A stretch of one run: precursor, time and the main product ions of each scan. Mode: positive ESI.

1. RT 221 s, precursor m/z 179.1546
strong (>30%): 179.157
medium (5-30%): 84.961 120.056 121.079 122.088 123.093 129.022 145.059 150.954 157.978 163.071 164.129

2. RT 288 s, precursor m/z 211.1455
strong (>30%): 211.146
medium (5-30%): 84.959 86.100 88.958 98.063 114.090 119.949 138.126 138.143 138.992 154.078 159.933 162.011 167.073

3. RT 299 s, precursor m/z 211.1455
strong (>30%): 211.147
medium (5-30%): 86.099 98.060 156.161 183.155
weak (<5%): 84.962 95.025 138.130 172.121 177.975 182.100 185.159 194.116 198.065

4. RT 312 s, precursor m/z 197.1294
strong (>30%): 197.133
medium (5-30%): 98.067 112.057 113.940 115.963 119.949 143.974 151.089 153.069 154.070 155.969 171.948 182.081 185.025

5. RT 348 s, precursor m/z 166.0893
strong (>30%): 120.079
medium (5-30%): 97.989 103.053 120.044 121.083 124.068 150.956
weak (<5%): 149.062

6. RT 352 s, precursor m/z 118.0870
strong (>30%): 118.089
medium (5-30%): 75.939 76.935 94.948

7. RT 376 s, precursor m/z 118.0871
strong (>30%): 118.088
medium (5-30%): 76.935 101.061

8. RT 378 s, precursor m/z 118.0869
strong (>30%): 118.089
medium (5-30%): 76.935
weak (<5%): 74.937 94.945

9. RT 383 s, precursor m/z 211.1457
strong (>30%): 211.147
medium (5-30%): 86.093 98.061 114.097 127.064 127.091 154.073 168.078 171.091 171.980 183.146
weak (<5%): 82.944 155.154 195.109

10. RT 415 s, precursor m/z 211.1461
strong (>30%): 211.146
medium (5-30%): 86.095 138.135 154.078 183.152
weak (<5%): 194.122

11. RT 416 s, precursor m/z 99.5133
strong (>30%): 97.010
medium (5-30%): 88.006 98.010 99.513

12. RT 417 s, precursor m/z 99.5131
strong (>30%): 88.004 97.010
medium (5-30%): 79.082 96.994 98.001

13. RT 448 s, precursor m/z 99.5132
strong (>30%): 97.010
medium (5-30%): 79.991 87.997 88.229 99.513

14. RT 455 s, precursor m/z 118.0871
strong (>30%): 118.086
weak (<5%): 76.935

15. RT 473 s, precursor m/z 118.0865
strong (>30%): 118.088
medium (5-30%): 74.938 111.969
weak (<5%): 93.935

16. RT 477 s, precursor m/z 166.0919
strong (>30%): 120.082 124.084 166.092
medium (5-30%): 80.055 107.967 121.084 125.075 139.103 147.025 148.090 149.066

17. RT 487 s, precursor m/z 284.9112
strong (>30%): 228.896 261.894 263.887 279.906
medium (5-30%): 82.948 110.069 114.088 127.148 132.106 210.862 217.881 230.842 240.845 251.938

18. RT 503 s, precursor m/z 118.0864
strong (>30%): 118.089
medium (5-30%): 76.933 94.944
weak (<5%): 105.941

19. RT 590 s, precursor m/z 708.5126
strong (>30%): 495.266 663.454 664.457
medium (5-30%): 251.048 327.080 383.143 439.206 440.208 496.271 551.327 607.394 608.390 665.461 708.515

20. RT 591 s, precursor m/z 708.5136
strong (>30%): 495.267 663.456 664.459
medium (5-30%): 251.049 327.080 383.141 439.205 440.206 496.272 551.330 607.394 608.397 665.460 708.513

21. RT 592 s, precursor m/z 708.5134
strong (>30%): 439.205 495.268 607.389 663.455 664.459
medium (5-30%): 251.050 327.078 383.140 440.207 496.272 551.328 608.397 665.462 708.512

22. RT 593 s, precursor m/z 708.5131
strong (>30%): 439.206 495.266 663.456 664.462
medium (5-30%): 251.048 327.079 383.146 440.208 496.271 551.329 607.393 608.400 665.456 708.511

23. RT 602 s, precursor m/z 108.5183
strong (>30%): 87.005 96.010 97.010
medium (5-30%): 75.003 86.004 88.005 90.059 90.949 96.069 98.016 104.018 105.015 106.015 107.013

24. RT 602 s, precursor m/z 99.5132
strong (>30%): 88.005 97.010
medium (5-30%): 89.003 98.008
weak (<5%): 78.998 87.004 92.951 94.947 96.006 96.040 96.108 96.883 97.117

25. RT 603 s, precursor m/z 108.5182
strong (>30%): 87.005 96.010
medium (5-30%): 78.000 95.013 97.011 98.010 105.016 106.008
weak (<5%): 87.026 90.948 93.005 98.949 99.948 107.011

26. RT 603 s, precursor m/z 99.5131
strong (>30%): 87.004 88.005 97.010
medium (5-30%): 89.006 96.010 98.009
weak (<5%): 74.935 78.004 83.999 88.047 90.950 92.948

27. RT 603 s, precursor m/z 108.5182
strong (>30%): 87.005 96.010
medium (5-30%): 95.013 105.014
weak (<5%): 78.000 85.989 86.008 86.936 87.098 88.004 90.905 95.990 98.012 106.012

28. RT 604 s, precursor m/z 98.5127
strong (>30%): 87.005 96.010
medium (5-30%): 78.004 87.055 95.987 97.011
weak (<5%): 86.005 87.998 90.949 93.951

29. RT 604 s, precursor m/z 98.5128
strong (>30%): 87.005 96.010
medium (5-30%): 78.000 86.007 88.005 95.012 97.010
weak (<5%): 86.878 88.023 88.114 88.953 90.949 94.999

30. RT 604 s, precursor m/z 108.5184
strong (>30%): 87.004 96.010
medium (5-30%): 86.007 105.015
weak (<5%): 78.000 87.073 87.943 88.006 90.958 95.012 96.093 98.020 104.019

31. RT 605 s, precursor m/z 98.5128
strong (>30%): 87.005 96.010
medium (5-30%): 86.008 97.012
weak (<5%): 77.999 88.022 90.949 95.010

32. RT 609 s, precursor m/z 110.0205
strong (>30%): 87.005 96.010
medium (5-30%): 78.000 86.007 95.012 105.015
weak (<5%): 88.005 90.947 97.011 98.011 99.015 99.949 106.016 110.019

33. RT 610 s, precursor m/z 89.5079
strong (>30%): 87.005
medium (5-30%): 78.000 86.007

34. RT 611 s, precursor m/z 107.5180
strong (>30%): 86.007 87.005 95.012 96.011
medium (5-30%): 78.008 88.933 93.021 96.120 98.009 98.040 104.015

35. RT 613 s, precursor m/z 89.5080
strong (>30%): 87.004
medium (5-30%): 78.000 86.006
weak (<5%): 84.008 87.043 87.063 88.006

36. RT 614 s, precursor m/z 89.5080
strong (>30%): 87.005
weak (<5%): 78.000 86.007

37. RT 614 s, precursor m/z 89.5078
strong (>30%): 87.005
weak (<5%): 77.998 86.008 87.035

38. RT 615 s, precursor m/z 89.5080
strong (>30%): 87.004
medium (5-30%): 77.999
weak (<5%): 86.008

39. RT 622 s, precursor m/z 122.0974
strong (>30%): 105.071 113.966 122.098
medium (5-30%): 90.946 96.079 99.944 103.024 103.058 106.967 114.964 114.980 115.008 117.957

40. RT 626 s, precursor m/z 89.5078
strong (>30%): 87.005
medium (5-30%): 77.999 86.006
weak (<5%): 82.998

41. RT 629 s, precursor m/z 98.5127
strong (>30%): 87.004 96.010
medium (5-30%): 77.995 86.006
weak (<5%): 88.949

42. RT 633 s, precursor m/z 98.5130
strong (>30%): 87.004 96.011
medium (5-30%): 77.999 84.008 86.007 90.949

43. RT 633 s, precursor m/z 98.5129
strong (>30%): 87.003 96.010
medium (5-30%): 78.000 80.993 95.011

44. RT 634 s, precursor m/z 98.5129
strong (>30%): 87.005 96.010
medium (5-30%): 86.006 86.112 90.944

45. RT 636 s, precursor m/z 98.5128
strong (>30%): 87.005 96.010
medium (5-30%): 95.963

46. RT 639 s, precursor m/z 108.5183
strong (>30%): 87.005 96.010
medium (5-30%): 95.009 105.018
weak (<5%): 77.004 77.991 86.008 90.946 95.031 96.071 97.012 98.008 104.021 106.015

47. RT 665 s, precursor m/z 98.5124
strong (>30%): 87.005 98.512
medium (5-30%): 86.507 87.506 95.509 97.012

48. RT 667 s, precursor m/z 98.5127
strong (>30%): 87.004 96.009
medium (5-30%): 86.006 95.014
weak (<5%): 88.105 90.952

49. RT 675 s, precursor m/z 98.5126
strong (>30%): 87.005 96.009

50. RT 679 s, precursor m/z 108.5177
strong (>30%): 96.010
medium (5-30%): 87.003 88.004 95.007 98.977 105.012
weak (<5%): 96.132

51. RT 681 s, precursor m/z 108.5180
strong (>30%): 87.005 96.009
medium (5-30%): 97.010 98.018 105.014

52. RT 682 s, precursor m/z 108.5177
strong (>30%): 87.005 96.010
medium (5-30%): 77.999 86.006 86.953 90.906 95.013 95.912 96.997 98.008 99.947 105.014
weak (<5%): 96.124

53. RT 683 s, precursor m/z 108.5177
strong (>30%): 87.003 96.009
medium (5-30%): 95.015 105.016 106.016

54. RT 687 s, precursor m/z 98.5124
strong (>30%): 96.011
medium (5-30%): 82.998 87.007 95.991

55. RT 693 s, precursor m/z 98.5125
strong (>30%): 87.005 96.009
medium (5-30%): 78.998 88.024

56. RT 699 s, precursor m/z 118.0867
strong (>30%): 94.945 118.088
medium (5-30%): 95.952 103.022 113.961

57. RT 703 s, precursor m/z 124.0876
strong (>30%): 124.088
medium (5-30%): 99.946 106.088 107.953 115.966

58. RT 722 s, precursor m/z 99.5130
strong (>30%): 97.010
medium (5-30%): 78.994 88.005 92.951 96.012 98.009
weak (<5%): 94.944

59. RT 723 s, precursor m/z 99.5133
strong (>30%): 97.011 98.008
medium (5-30%): 87.009 88.003 88.095 89.004

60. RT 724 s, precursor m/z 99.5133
strong (>30%): 97.010
medium (5-30%): 87.002 88.004 96.008 98.008

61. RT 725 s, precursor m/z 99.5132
strong (>30%): 97.011
medium (5-30%): 88.998
weak (<5%): 88.000 92.948 96.008

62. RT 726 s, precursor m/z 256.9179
strong (>30%): 233.903 251.907 253.912
medium (5-30%): 115.968 116.971 125.958 133.979 158.952 208.888 210.895 215.901 227.889 228.868 235.908

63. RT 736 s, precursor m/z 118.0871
strong (>30%): 118.088
medium (5-30%): 89.900 94.945 97.011

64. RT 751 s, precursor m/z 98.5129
strong (>30%): 87.006 96.010
medium (5-30%): 88.024 92.001 95.005 95.990
weak (<5%): 87.937

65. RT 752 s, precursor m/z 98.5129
strong (>30%): 87.004 96.011
medium (5-30%): 86.007 87.045 88.002 97.012

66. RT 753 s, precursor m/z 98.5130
strong (>30%): 87.005 96.009
medium (5-30%): 77.995 90.949 95.011 97.010
weak (<5%): 86.003 88.969 93.987

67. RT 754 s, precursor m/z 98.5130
strong (>30%): 87.006 96.011
medium (5-30%): 86.007 88.024 90.949
weak (<5%): 88.954 95.001

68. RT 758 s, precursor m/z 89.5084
strong (>30%): 87.005
medium (5-30%): 77.004 78.000 86.006 87.080

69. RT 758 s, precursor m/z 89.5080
strong (>30%): 87.005
medium (5-30%): 86.507 87.508
weak (<5%): 78.003 84.503 85.999 86.543

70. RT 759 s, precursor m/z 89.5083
strong (>30%): 87.005
medium (5-30%): 87.085
weak (<5%): 77.995 86.008 88.002

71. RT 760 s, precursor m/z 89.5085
strong (>30%): 87.005
weak (<5%): 86.006 88.005

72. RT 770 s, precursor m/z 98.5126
strong (>30%): 87.002 96.010
medium (5-30%): 90.948
weak (<5%): 97.008

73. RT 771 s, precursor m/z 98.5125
strong (>30%): 87.004 96.011
medium (5-30%): 77.999 88.008 90.953

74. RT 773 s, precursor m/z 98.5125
strong (>30%): 87.005 96.011
medium (5-30%): 87.501 90.950 96.510 98.512
weak (<5%): 88.135

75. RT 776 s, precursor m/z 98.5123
strong (>30%): 87.004
medium (5-30%): 85.998 89.003 90.949 96.010 97.010
weak (<5%): 96.131

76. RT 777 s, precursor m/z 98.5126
strong (>30%): 87.006 96.010
medium (5-30%): 80.005 95.013

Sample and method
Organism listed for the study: Escherichia coli
Mass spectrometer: maXis 4G
Preparation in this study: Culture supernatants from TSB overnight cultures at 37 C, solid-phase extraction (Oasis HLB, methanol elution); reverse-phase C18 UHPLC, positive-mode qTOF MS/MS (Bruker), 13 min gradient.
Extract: solid-phase extraction, methanol eluate
Medium: tryptic soy broth
Material: culture supernatant
Study: AMG Bloom Attack
Accession: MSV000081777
